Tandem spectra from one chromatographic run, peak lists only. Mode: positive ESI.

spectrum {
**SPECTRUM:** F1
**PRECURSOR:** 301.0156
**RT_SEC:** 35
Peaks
• [107.060,16.7%]
• [108.068,19.8%]
• [159.078,4.1%]
• [169.064,9.4%]
• [185.082,51.9%]
• [186.089,100.0%]
• [187.094,14.9%]
• [204.032,24.3%]
• [206.029,4.3%]
• [219.042,5.4%]
• [221.059,51.4%]
• [222.062,5.4%]
• [223.056,20.9%]
• [224.058,3.9%]
}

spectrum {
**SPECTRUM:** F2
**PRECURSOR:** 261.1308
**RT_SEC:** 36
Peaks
• [98.060,11.7%]
• [147.989,10.6%]
• [158.970,18.5%]
• [179.016,17.6%]
• [187.927,11.3%]
• [195.987,12.4%]
• [213.089,13.4%]
• [217.018,12.0%]
• [219.043,12.2%]
• [221.054,18.5%]
• [227.040,13.8%]
• [236.983,10.8%]
• [258.867,11.8%]
• [261.130,100.0%]
}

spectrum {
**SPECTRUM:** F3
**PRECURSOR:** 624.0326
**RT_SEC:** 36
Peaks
• [393.969,3.2%]
• [475.993,3.1%]
• [477.988,5.8%]
• [540.005,11.5%]
• [558.016,3.7%]
• [622.029,100.0%]
}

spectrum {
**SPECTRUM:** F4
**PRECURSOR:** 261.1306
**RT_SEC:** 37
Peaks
• [114.020,12.2%]
• [126.053,12.2%]
• [128.987,12.2%]
• [133.061,13.1%]
• [136.061,12.0%]
• [166.911,12.3%]
• [166.963,13.8%]
• [173.035,13.4%]
• [179.018,15.4%]
• [182.979,12.5%]
• [209.029,12.3%]
• [219.051,16.5%]
• [239.050,29.0%]
• [261.131,100.0%]
}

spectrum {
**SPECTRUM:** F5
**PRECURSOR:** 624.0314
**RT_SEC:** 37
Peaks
• [393.971,3.7%]
• [455.986,3.3%]
• [477.989,5.1%]
• [540.005,13.3%]
• [558.015,4.1%]
• [622.029,100.0%]
}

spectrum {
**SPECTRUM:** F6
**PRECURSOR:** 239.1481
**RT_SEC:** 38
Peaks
• [90.903,16.0%]
• [106.050,18.3%]
• [107.059,30.6%]
• [113.965,18.3%]
• [146.998,30.8%]
• [156.003,100.0%]
• [165.004,18.5%]
• [168.927,22.6%]
• [170.916,19.4%]
• [184.075,27.8%]
• [185.082,27.1%]
• [219.046,42.5%]
• [221.050,22.2%]
• [222.050,19.4%]
}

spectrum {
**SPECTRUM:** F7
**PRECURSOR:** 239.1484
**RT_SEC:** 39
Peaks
• [105.042,14.6%]
• [107.061,32.3%]
• [131.059,14.5%]
• [147.995,16.9%]
• [156.003,100.0%]
• [157.002,18.1%]
• [165.007,22.3%]
• [168.011,15.7%]
• [170.916,13.8%]
• [188.926,13.0%]
• [204.948,12.8%]
• [219.041,27.9%]
• [220.047,39.4%]
• [221.039,20.0%]
}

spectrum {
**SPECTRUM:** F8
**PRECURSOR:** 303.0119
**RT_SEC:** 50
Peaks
• [107.059,12.1%]
• [108.068,39.8%]
• [169.064,12.1%]
• [170.069,8.8%]
• [184.074,5.7%]
• [185.082,39.0%]
• [186.090,100.0%]
• [187.093,12.6%]
• [204.032,12.6%]
• [206.029,5.0%]
• [219.042,5.7%]
• [221.059,50.6%]
• [222.062,10.1%]
• [223.055,23.4%]
}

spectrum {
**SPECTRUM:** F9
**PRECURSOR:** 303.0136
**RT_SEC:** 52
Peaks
• [107.060,29.8%]
• [108.068,31.5%]
• [143.059,5.3%]
• [169.064,10.3%]
• [170.072,10.3%]
• [185.081,50.3%]
• [186.090,100.0%]
• [187.093,16.0%]
• [204.032,19.9%]
• [206.028,6.5%]
• [219.045,5.4%]
• [221.058,45.9%]
• [222.060,8.8%]
• [223.057,21.7%]
}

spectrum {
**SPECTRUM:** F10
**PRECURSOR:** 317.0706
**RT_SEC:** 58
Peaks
• [96.083,17.3%]
• [146.061,43.8%]
• [159.092,18.2%]
• [170.063,13.2%]
• [188.070,73.5%]
• [197.019,12.9%]
• [203.985,49.9%]
• [204.064,13.1%]
• [205.984,12.8%]
• [206.092,14.6%]
• [210.050,13.7%]
• [221.997,100.0%]
• [223.992,11.6%]
• [282.099,14.3%]
}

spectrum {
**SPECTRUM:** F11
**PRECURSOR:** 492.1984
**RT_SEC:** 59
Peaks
• [172.045,68.7%]
• [190.054,100.0%]
• [208.065,60.1%]
• [265.121,25.4%]
• [266.030,19.8%]
• [283.132,41.2%]
• [284.043,43.3%]
• [285.128,64.7%]
• [301.144,20.5%]
• [302.052,44.8%]
• [303.139,69.8%]
• [304.141,21.6%]
• [379.114,46.7%]
• [397.124,39.9%]
}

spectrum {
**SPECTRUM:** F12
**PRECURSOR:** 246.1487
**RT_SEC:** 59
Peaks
• [96.082,9.4%]
• [114.090,9.0%]
• [136.072,77.3%]
• [142.017,4.5%]
• [142.071,16.2%]
• [150.028,3.9%]
• [151.075,100.0%]
• [152.039,25.5%]
• [160.080,22.5%]
• [170.048,48.7%]
• [188.060,17.4%]
• [199.112,6.1%]
• [206.071,21.6%]
• [221.997,9.4%]
}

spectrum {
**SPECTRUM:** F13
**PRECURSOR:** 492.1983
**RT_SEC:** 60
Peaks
• [172.045,85.5%]
• [188.059,16.7%]
• [190.055,82.4%]
• [208.065,100.0%]
• [265.124,25.9%]
• [283.133,55.3%]
• [284.041,45.2%]
• [285.128,70.8%]
• [301.142,29.7%]
• [302.052,49.0%]
• [303.140,67.4%]
• [304.143,19.3%]
• [379.114,49.9%]
• [397.127,42.8%]
}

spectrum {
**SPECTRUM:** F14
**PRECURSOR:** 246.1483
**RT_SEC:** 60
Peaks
• [114.091,7.9%]
• [133.064,15.6%]
• [136.073,98.4%]
• [142.070,49.7%]
• [151.075,100.0%]
• [152.039,36.9%]
• [152.078,9.0%]
• [154.071,9.1%]
• [160.081,32.0%]
• [170.048,59.1%]
• [188.059,29.9%]
• [192.080,7.2%]
• [199.113,9.5%]
• [206.068,13.2%]
}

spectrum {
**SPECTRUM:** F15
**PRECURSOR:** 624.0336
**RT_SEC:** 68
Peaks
• [455.988,3.2%]
• [475.991,3.0%]
• [477.988,5.2%]
• [540.005,10.9%]
• [558.014,3.8%]
• [622.029,100.0%]
}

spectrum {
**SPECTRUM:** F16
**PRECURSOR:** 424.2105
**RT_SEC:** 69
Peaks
• [152.039,5.1%]
• [170.048,9.5%]
• [188.059,5.8%]
• [198.044,81.6%]
• [199.048,7.7%]
• [216.054,100.0%]
• [217.057,8.5%]
• [234.065,38.2%]
• [235.069,3.2%]
• [301.149,3.6%]
• [311.128,25.3%]
• [329.138,6.3%]
}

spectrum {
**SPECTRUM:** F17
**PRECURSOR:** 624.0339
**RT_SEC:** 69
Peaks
• [393.969,3.4%]
• [455.987,3.2%]
• [475.992,4.3%]
• [477.989,5.1%]
• [540.006,14.1%]
• [558.014,5.9%]
• [622.029,100.0%]
}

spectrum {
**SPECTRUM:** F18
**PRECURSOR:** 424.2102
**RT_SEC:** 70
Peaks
• [170.048,11.1%]
• [188.061,6.0%]
• [198.043,93.2%]
• [199.046,10.8%]
• [216.055,100.0%]
• [217.057,6.5%]
• [234.065,41.4%]
• [235.069,3.6%]
• [283.131,4.0%]
• [311.126,30.0%]
• [312.127,6.9%]
• [329.138,11.6%]
• [331.213,3.8%]
}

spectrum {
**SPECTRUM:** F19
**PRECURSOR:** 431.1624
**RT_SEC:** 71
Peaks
• [114.091,15.9%]
• [133.065,11.7%]
• [203.988,78.1%]
• [205.984,23.6%]
• [221.998,87.6%]
• [223.002,12.4%]
• [223.995,55.3%]
• [281.089,17.2%]
• [299.103,20.3%]
• [317.071,100.0%]
• [318.075,17.0%]
• [319.067,27.4%]
• [320.073,10.7%]
• [336.087,16.3%]
}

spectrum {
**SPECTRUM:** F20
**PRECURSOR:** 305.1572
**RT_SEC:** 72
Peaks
• [114.089,7.6%]
• [124.989,5.4%]
• [133.069,5.1%]
• [142.078,5.3%]
• [151.075,31.3%]
• [152.037,8.1%]
• [152.073,10.1%]
• [160.082,10.1%]
• [170.051,9.7%]
• [177.024,9.6%]
• [188.062,7.7%]
• [199.115,7.1%]
• [254.023,5.2%]
• [305.156,100.0%]
}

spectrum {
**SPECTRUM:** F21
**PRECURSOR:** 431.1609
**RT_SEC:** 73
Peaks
• [133.066,9.7%]
• [134.979,8.5%]
• [203.987,57.8%]
• [205.982,28.6%]
• [221.998,81.4%]
• [223.997,21.5%]
• [255.231,7.7%]
• [281.094,9.6%]
• [289.149,8.1%]
• [299.105,23.3%]
• [317.072,100.0%]
• [318.073,38.4%]
• [319.067,22.8%]
• [320.070,7.9%]
}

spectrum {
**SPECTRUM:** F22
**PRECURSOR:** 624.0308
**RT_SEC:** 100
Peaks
• [393.970,3.3%]
• [475.993,3.6%]
• [477.989,4.8%]
• [540.005,12.9%]
• [558.016,4.3%]
• [622.029,100.0%]
}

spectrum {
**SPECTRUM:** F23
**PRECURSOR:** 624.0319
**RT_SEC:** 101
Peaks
• [393.969,3.7%]
• [455.987,3.3%]
• [477.988,6.0%]
• [540.005,13.5%]
• [558.015,4.1%]
• [622.029,100.0%]
}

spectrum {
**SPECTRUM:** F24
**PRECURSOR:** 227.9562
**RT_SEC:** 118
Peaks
• [96.078,10.2%]
• [100.930,6.8%]
• [112.074,6.7%]
• [114.091,100.0%]
• [115.094,9.9%]
• [116.093,6.9%]
• [117.936,7.2%]
• [118.968,6.3%]
• [129.955,6.5%]
• [145.929,10.6%]
• [163.941,8.2%]
• [164.907,9.9%]
• [187.045,6.8%]
• [211.855,6.6%]
}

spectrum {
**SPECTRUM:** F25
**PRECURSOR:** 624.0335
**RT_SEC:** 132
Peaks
• [475.992,3.4%]
• [477.988,4.0%]
• [540.005,12.0%]
• [558.015,4.7%]
• [622.029,100.0%]
}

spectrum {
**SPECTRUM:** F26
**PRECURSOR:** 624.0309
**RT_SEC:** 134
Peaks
• [393.971,3.1%]
• [475.993,3.4%]
• [477.989,4.5%]
• [540.006,13.3%]
• [558.015,4.1%]
• [622.029,100.0%]
}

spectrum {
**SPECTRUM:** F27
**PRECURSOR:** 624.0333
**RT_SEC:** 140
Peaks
• [477.988,5.2%]
• [540.006,11.6%]
• [558.015,4.8%]
• [622.029,100.0%]
}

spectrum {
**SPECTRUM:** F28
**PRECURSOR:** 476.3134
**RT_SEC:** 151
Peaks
• [132.037,9.5%]
• [133.088,100.0%]
• [135.093,12.3%]
• [139.014,8.7%]
• [177.116,56.1%]
• [178.117,13.2%]
• [217.039,12.6%]
• [219.126,13.2%]
• [221.144,16.1%]
• [265.170,26.3%]
• [325.207,8.9%]
• [353.215,10.0%]
• [415.256,21.8%]
• [459.288,15.1%]
}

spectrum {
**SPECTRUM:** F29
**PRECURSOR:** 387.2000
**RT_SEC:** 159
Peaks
• [114.090,11.1%]
• [123.041,23.6%]
• [137.054,10.5%]
• [143.116,11.4%]
• [163.979,10.9%]
• [177.001,16.3%]
• [181.084,22.9%]
• [183.061,49.4%]
• [195.010,21.3%]
• [195.102,13.2%]
• [243.058,12.9%]
• [255.122,100.0%]
• [299.001,11.8%]
• [387.198,51.6%]
}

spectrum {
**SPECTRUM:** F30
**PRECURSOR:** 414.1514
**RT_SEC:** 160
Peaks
• [107.085,7.0%]
• [125.096,36.5%]
• [171.101,25.3%]
• [189.111,15.3%]
• [196.133,9.6%]
• [204.024,7.1%]
• [214.146,8.0%]
• [241.052,14.9%]
• [252.192,6.2%]
• [267.129,6.6%]
• [271.120,8.8%]
• [273.134,100.0%]
• [274.138,15.5%]
• [275.136,6.2%]
}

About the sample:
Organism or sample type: Homo sapiens
Instrument: maXis
Sample: method: organic extract, maXis; material: gastrointestinal mucosal biopsy or stool
Data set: Human dataset
Tags: Human, Gastrointestinal tract
